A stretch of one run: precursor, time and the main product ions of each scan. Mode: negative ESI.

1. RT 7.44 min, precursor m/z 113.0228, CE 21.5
68.9943 100

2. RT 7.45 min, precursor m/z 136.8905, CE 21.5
93.0332 12
136.8905 100

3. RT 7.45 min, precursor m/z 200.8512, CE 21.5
99.9243 100

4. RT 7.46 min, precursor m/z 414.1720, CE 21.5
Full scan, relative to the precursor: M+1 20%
99.9244 47
115.9193 40
118.8412 12
144.9224 38
369.1741 100

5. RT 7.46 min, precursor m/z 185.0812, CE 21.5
70.9130 39
70.9174 39
99.9245 24
112.9843 13
116.9270 15
125.0961 20
140.8987 42
141.0907 100
156.8937 70
185.0816 80

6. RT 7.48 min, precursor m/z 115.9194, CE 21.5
70.7568 2
99.9244 12
115.9194 100

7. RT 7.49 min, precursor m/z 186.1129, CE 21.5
71.0447 21
99.9242 8
111.9344 5
125.0959 62
136.0133 5
142.8972 8
149.9910 5
158.8918 11
161.8327 5
174.2162 5
186.1127 100

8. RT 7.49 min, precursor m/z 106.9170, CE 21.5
53.0046 16
65.9968 19
89.9241 27
106.9173 100

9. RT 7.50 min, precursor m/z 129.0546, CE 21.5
71.0835 77
84.9372 36
84.9836 32
85.0280 37
91.1038 13
99.9243 100
129.0544 22

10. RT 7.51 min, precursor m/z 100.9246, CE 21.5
70.1982 8
100.9247 100

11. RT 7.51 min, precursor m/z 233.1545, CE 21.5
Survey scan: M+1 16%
83.0487 2
110.0021 1
120.0134 1
131.9388 1
141.9012 1
188.9417 2
233.1543 100

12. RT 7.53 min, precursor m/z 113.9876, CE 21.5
68.9942 100
69.9976 93
97.9299 54
113.9875 19

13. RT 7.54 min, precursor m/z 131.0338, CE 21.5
87.0439 14
98.9381 4
99.9245 32
113.9249 100
131.0338 7

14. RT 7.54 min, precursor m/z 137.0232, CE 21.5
93.0332 100
137.0236 95

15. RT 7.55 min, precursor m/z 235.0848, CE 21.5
61.0194 24
87.9046 29
90.9319 69
103.9190 32
128.9847 34
134.8933 29
145.0159 100
146.9582 43
173.0111 35
199.8507 53

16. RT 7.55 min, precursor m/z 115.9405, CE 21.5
71.0618 7
99.9244 100

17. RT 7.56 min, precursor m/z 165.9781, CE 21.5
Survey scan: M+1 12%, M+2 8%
54.0486 1
56.0855 1
61.0190 1
165.9781 100

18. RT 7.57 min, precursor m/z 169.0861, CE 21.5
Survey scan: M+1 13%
70.0683 31
70.0726 30
97.0650 9
125.0959 100
169.0862 46

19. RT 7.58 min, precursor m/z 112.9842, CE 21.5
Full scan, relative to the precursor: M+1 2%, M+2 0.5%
68.9943 100
112.9843 10

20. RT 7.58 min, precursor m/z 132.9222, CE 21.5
100.9322 8
115.9194 100
116.9196 5
132.9222 19

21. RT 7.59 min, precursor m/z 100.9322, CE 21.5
99.9244 25
100.8989 1
100.9246 24
100.9322 100

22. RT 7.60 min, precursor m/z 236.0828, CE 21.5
87.9236 13
91.9298 17
103.9189 51
107.9249 12
123.9451 17
144.8762 12
145.9299 12
146.9372 12
174.0083 29
176.0244 75
178.0400 100
236.0823 26

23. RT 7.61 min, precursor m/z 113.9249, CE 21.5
68.9942 24
69.9976 23
97.9298 13
113.9249 100

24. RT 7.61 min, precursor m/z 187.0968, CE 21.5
59.0123 3
97.9297 3
103.1361 3
113.9252 4
125.0958 47
142.8969 5
143.0700 4
143.8981 6
158.8922 8
159.8929 9
172.9060 3
187.0969 100

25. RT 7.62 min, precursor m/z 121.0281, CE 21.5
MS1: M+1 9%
94.0285 3
100.9245 4
121.0282 100

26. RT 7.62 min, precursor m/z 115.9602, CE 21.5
69.9850 15
99.9244 100

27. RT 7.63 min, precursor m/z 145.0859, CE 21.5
99.9243 7
100.9322 74
101.9323 8
115.9194 100
116.9194 10
116.9273 5

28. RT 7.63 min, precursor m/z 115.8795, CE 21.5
99.9244 100
115.8772 5

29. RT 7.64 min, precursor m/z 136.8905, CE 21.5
52.0799 1
93.0333 8
136.8906 100

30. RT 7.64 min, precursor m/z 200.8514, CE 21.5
99.9243 100

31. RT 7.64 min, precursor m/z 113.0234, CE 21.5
68.9943 100

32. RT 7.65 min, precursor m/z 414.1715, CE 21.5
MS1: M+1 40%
99.9244 50
115.9195 49
144.9222 26
321.7878 13
369.1742 100

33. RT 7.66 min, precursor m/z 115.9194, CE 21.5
99.9244 11
115.9194 100

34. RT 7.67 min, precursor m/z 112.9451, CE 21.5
68.9943 100

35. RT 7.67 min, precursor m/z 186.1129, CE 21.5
71.9565 4
74.9562 4
82.9038 4
89.0996 5
99.9249 4
112.9833 4
125.0601 4
125.0959 67
142.0936 4
142.8972 12
158.8922 14
186.1126 100

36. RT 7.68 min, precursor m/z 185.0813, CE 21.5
52.9948 13
62.9054 13
69.0933 12
82.8836 12
99.9244 36
116.9270 12
123.0802 20
125.0960 22
125.8308 13
140.8990 46
141.0910 100
156.8941 70
185.0810 97

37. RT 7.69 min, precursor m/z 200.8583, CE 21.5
99.9243 9
200.8584 100

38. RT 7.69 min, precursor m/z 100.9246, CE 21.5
83.9292 2
100.9247 100

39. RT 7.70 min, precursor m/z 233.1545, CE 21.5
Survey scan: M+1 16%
69.7736 5
69.7780 5
233.1543 100

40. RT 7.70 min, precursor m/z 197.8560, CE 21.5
53.0083 2
54.0057 2
97.9295 3
99.9244 3
111.0400 2
197.8558 100

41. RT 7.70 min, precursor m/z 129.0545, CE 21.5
62.0114 18
71.0812 43
71.0854 67
84.9838 52
85.0279 48
87.9448 20
99.9246 100
101.0231 21
104.1346 19
129.0541 27

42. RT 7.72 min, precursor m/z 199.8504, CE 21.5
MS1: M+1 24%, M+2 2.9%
99.9242 6
199.8503 100

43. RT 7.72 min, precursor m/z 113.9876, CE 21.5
68.9942 100
69.9976 94
97.9299 58
113.9877 18

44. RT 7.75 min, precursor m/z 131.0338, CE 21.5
85.0643 7
87.0434 20
98.9377 7
99.9243 33
113.9249 100
131.0339 9

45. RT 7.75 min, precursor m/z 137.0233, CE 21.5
54.0158 11
93.0332 98
137.0235 100

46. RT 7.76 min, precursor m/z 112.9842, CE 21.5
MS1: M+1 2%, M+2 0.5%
68.9943 100
112.9842 9

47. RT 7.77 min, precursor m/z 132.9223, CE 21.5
100.9322 8
115.9194 100
116.9196 5
132.9222 19

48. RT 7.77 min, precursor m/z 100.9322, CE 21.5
99.9244 27
100.9246 25
100.9321 100
100.9669 1

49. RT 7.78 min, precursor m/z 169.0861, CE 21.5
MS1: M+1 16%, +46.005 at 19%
70.9367 38
97.0644 11
106.1165 6
125.0594 11
125.0959 100
169.0858 41

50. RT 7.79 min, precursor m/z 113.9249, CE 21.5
68.9943 23
69.9976 19
97.9299 13
113.9249 100

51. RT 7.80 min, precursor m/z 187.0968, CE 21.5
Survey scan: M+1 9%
59.0123 3
99.9245 3
113.9245 3
115.9196 5
125.0592 3
125.0959 42
142.8967 5
143.8979 6
151.1295 2
158.8917 11
159.8933 12
187.0968 100

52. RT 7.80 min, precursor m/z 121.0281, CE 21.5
84.9414 3
100.9246 4
118.0822 3
121.0282 100

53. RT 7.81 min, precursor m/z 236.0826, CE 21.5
58.0320 9
70.9161 9
87.9237 10
91.9299 21
103.9186 44
174.0085 12
176.0244 80
178.0400 100
190.9274 17

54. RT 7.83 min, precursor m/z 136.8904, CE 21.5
68.9017 7
68.9059 32
90.0541 1
93.0331 12
108.8988 1
136.8905 100

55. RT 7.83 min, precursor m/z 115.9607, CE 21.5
99.9243 100

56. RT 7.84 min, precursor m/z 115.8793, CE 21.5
99.9243 100

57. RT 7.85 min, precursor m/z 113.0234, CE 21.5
68.9942 100

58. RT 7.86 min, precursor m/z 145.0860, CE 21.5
99.9244 9
100.9322 80
101.9324 9
115.9194 100
116.9195 12
116.9274 4

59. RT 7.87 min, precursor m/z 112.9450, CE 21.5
68.9943 100

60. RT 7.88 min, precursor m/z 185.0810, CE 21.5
99.9244 29
117.9277 11
123.0806 18
125.0955 22
140.8990 51
141.0909 100
156.8936 59
185.0805 61

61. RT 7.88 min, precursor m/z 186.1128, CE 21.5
65.9678 4
71.0571 8
71.0622 17
71.0656 8
71.1041 4
99.9241 6
113.0960 5
125.0959 84
142.0947 5
142.8972 10
158.8920 17
169.0863 5
186.1127 100

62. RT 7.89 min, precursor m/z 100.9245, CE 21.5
99.9244 32
100.8988 1
100.9247 28
100.9322 100

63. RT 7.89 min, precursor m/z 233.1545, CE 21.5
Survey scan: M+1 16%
83.0483 1
116.8759 1
233.1543 100

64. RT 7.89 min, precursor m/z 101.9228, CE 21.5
99.9244 100
101.9227 55

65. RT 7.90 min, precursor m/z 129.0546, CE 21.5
74.9736 20
84.9372 35
84.9837 23
85.0280 35
99.9244 100
101.0227 19
124.0865 20
129.0543 41

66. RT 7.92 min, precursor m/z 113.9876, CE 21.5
68.9943 100
69.9976 99
97.9299 58
113.9875 18

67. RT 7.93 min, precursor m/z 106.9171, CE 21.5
65.9967 22
71.0582 35
71.0628 43
71.0660 31
71.0691 23
88.9579 16
89.9244 40
106.9170 100

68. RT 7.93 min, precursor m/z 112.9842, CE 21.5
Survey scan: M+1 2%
68.9943 100
112.9843 9

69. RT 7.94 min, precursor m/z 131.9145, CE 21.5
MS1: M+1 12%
99.9243 7
100.9321 8
115.9194 100

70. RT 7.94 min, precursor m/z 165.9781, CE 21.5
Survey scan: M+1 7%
52.0807 1
69.0291 1
165.9781 100

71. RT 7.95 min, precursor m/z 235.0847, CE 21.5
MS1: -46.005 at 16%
89.1181 24
90.9323 43
102.9327 24
103.9190 35
106.9264 25
128.9846 32
145.0157 100
146.9590 58
199.8511 73

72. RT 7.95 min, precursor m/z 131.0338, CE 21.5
71.0609 10
71.0646 6
85.0644 5
87.0438 17
98.9376 8
99.9244 33
113.9249 100
131.0336 10

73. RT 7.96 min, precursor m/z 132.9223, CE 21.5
100.9322 10
115.9194 100
116.9197 5
132.9222 20

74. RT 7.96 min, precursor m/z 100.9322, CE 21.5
99.9244 24
100.9023 1
100.9247 23
100.9322 100
100.9656 1

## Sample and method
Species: Solanum lycopersicum
MS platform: Thermo Q Exactive Plus Orbitrap
Sample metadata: material: roots; strain: Moneymaker; method: C30 reversed phase, negative mode; treatment: control (no waterlogging); extract: isopropanol/chloroform/methanol lipid extraction; chromatography: Reversed phase; Thermo Accucore C30 (150 x 2.1mm,2.6um)
Dataset: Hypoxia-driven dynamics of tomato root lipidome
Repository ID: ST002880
